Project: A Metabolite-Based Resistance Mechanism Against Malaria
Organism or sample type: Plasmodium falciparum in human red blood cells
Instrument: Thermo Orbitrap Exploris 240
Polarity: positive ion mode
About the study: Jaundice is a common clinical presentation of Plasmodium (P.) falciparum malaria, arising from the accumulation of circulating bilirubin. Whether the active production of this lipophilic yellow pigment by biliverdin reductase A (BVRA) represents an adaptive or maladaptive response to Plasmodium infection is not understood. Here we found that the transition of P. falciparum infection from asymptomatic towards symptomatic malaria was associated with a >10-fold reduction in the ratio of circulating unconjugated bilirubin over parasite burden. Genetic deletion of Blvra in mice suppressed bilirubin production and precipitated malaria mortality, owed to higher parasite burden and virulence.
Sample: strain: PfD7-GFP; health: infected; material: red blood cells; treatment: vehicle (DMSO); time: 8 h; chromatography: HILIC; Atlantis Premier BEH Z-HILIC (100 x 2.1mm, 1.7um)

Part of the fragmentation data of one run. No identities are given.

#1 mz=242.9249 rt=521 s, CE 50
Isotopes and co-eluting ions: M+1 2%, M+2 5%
62.1004 84
133.6973 100

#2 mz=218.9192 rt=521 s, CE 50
61.9045 35
65.0705 31
82.9450 100
128.1451 41

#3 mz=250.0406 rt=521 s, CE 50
57.7724 92
85.0171 91
164.6362 100
194.3773 92

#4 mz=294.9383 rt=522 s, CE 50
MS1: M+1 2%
63.5486 55
73.2245 53
90.9762 100
106.3703 53

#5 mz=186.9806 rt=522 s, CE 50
63.0542 48
70.0651 100
118.9681 45
119.9752 76

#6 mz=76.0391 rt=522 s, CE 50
40.1764 91
40.7901 95
59.1452 86
63.7060 89
67.8501 100

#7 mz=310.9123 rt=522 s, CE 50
57.6439 79
95.4818 100
123.1393 72

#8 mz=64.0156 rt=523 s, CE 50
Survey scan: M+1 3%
47.0149 72
64.0158 100

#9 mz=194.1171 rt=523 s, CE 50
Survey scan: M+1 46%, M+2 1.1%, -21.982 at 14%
58.0651 32
107.0493 23
135.0439 100
194.1172 76

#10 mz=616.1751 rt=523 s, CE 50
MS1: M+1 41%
66.8857 7
199.8647 7
483.1250 12
497.1418 51
498.1502 78
557.1638 81
616.1740 100

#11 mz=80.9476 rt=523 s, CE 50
64.0033 63
67.8735 69
75.0055 64
80.9482 100

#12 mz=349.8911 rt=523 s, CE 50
51.7391 83
58.3758 98
76.2888 87
115.5822 85
136.2042 97
194.7651 91
276.8159 95
307.9483 100
316.6191 92

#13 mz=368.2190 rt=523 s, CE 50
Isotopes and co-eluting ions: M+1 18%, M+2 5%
53.9671 67
78.9015 72
148.7370 100
198.7257 89
206.7379 78

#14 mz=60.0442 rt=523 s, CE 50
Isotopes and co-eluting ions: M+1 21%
42.0337 3
43.0178 36
60.0443 100

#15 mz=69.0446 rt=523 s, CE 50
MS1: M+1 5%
53.6132 9
55.7500 9
59.2407 8
62.9463 10
69.0446 100

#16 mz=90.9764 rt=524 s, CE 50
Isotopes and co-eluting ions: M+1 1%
51.0962 88
58.1584 95
88.5548 100

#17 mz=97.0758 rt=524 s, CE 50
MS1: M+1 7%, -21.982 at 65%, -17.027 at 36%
80.7774 8
97.0758 100

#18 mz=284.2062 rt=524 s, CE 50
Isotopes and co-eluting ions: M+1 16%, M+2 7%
90.2346 83
209.8852 83
236.7426 100

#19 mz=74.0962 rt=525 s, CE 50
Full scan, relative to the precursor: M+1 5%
46.0651 11
74.0963 100

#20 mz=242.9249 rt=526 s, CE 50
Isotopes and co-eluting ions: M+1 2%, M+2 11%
74.4024 98
75.0377 100
82.0674 89

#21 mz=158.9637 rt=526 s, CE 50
51.9164 46
52.0780 46
72.0809 99
73.0278 47
90.9766 100
115.9042 58
131.1194 53
131.8647 44
149.8304 46

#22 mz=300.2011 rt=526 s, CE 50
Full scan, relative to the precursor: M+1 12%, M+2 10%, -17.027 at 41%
50.0346 89
80.1252 81
121.5460 88
146.0900 97
181.7668 100
236.4485 92

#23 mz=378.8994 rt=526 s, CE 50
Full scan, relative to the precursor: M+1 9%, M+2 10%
57.2372 93
58.2823 100
78.4068 90
87.9398 83
94.5624 80
104.8940 93

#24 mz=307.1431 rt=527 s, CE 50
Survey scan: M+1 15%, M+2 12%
105.6286 72
175.7038 85
261.1369 100

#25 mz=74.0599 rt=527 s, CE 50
46.0651 100

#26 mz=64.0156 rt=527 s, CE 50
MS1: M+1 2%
40.9177 69
41.1496 87
41.8667 95
41.9652 84
42.1100 84
43.9983 86
48.9479 83
49.3413 89
50.1851 86
52.2145 98
52.8188 90
53.7317 90
54.0186 75
54.2418 88
57.3433 88
58.4654 96
58.5146 91
59.4826 100
60.4179 89
61.4175 84
62.0720 96
62.1085 95

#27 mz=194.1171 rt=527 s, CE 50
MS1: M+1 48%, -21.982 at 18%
58.0652 25
107.0492 18
135.0441 100
194.1169 51

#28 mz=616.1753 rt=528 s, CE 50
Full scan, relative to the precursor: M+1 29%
122.1339 8
378.4331 8
386.9649 9
468.1013 12
497.1401 58
498.1504 73
557.1631 76
616.1747 100

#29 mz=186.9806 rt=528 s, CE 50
70.0650 100

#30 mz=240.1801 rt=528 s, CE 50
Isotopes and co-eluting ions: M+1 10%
54.0139 72
54.0795 78
56.0635 90
71.0544 82
73.0958 69
82.0500 89
88.8953 74
92.9698 78
101.9717 82
108.9111 69
110.9700 69
111.8654 73
115.8471 93
132.1032 73
139.8980 100
164.9946 86
170.1680 85
183.0047 87
202.9513 87
203.1116 72
204.0756 95
207.2650 97
208.0874 84
224.9312 74
230.9815 68

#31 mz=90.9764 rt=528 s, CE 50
58.9920 78
63.2829 95
68.8839 100

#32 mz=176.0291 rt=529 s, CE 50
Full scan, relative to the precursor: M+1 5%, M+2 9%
42.2822 55
78.4851 57
90.1935 51
176.0304 100

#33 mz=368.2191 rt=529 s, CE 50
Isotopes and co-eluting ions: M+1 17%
64.9483 93
117.9971 75
173.9270 100
335.9900 83

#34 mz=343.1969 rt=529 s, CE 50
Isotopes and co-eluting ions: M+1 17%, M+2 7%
51.1303 20
58.4171 24
62.9370 20
70.0650 100
70.8443 20
74.8125 18
74.9401 20
81.6113 22
84.1580 23
86.2875 20
97.6458 21

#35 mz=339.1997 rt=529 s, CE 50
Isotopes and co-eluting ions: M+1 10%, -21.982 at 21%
92.9381 44
143.1478 54
195.9079 54
227.2752 50
339.2000 100

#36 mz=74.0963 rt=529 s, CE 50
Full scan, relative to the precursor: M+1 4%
46.0651 10
74.0964 100

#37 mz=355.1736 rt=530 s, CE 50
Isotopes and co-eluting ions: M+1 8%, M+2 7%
78.4126 96
184.5500 100

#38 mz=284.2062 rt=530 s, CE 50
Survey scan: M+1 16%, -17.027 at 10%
56.2217 100
82.2077 93
179.9224 99
204.8531 95

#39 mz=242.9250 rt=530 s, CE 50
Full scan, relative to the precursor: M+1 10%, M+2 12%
90.9336 100
170.2609 85
175.4130 85
220.8719 94

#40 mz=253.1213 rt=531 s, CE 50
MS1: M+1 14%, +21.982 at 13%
70.0652 42
74.9065 36
85.0760 58
100.0858 40
103.0387 37
110.8593 31
253.1218 100

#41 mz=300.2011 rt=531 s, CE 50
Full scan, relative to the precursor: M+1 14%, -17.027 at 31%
56.4172 91
57.8441 81
69.0132 94
133.3252 100
178.6672 95

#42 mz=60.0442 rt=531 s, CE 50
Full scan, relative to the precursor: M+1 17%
42.0337 2
43.0177 37
60.0443 100

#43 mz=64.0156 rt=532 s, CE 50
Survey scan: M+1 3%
43.8850 90
44.5411 88
45.8998 85
45.9681 86
46.3122 89
46.9269 78
47.0391 95
47.3389 88
49.2087 100
50.9458 90
51.2859 91
51.4626 97
52.8334 91
52.8871 87
52.9312 80
52.9349 86
53.8918 75
53.9765 79
55.6283 87
59.3604 87
60.1717 98
60.8885 85
61.2340 93
61.9672 79
62.3131 99

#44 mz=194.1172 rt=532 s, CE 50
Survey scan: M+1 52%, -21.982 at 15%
58.0651 32
107.0493 25
135.0440 100
194.1177 72

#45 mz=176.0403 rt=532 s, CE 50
48.4793 21
60.0325 19
60.3232 19
84.5172 21
86.2698 22
86.9934 22
95.7059 21
119.3111 19
128.5218 18
134.0189 100
142.8101 22

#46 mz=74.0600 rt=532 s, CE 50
46.0650 100

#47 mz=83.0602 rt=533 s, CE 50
42.0338 100
83.0602 39

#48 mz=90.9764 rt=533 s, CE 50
46.3409 100
58.2301 91
72.7482 75

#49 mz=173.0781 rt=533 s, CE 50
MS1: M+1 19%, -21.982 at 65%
54.0821 100
132.9090 94

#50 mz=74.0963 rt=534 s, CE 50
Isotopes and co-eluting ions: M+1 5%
46.0651 11
74.0964 100

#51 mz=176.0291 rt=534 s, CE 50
44.6483 16
75.5960 14
86.9929 45
103.2814 14
131.5633 15
131.7060 19
134.0188 100
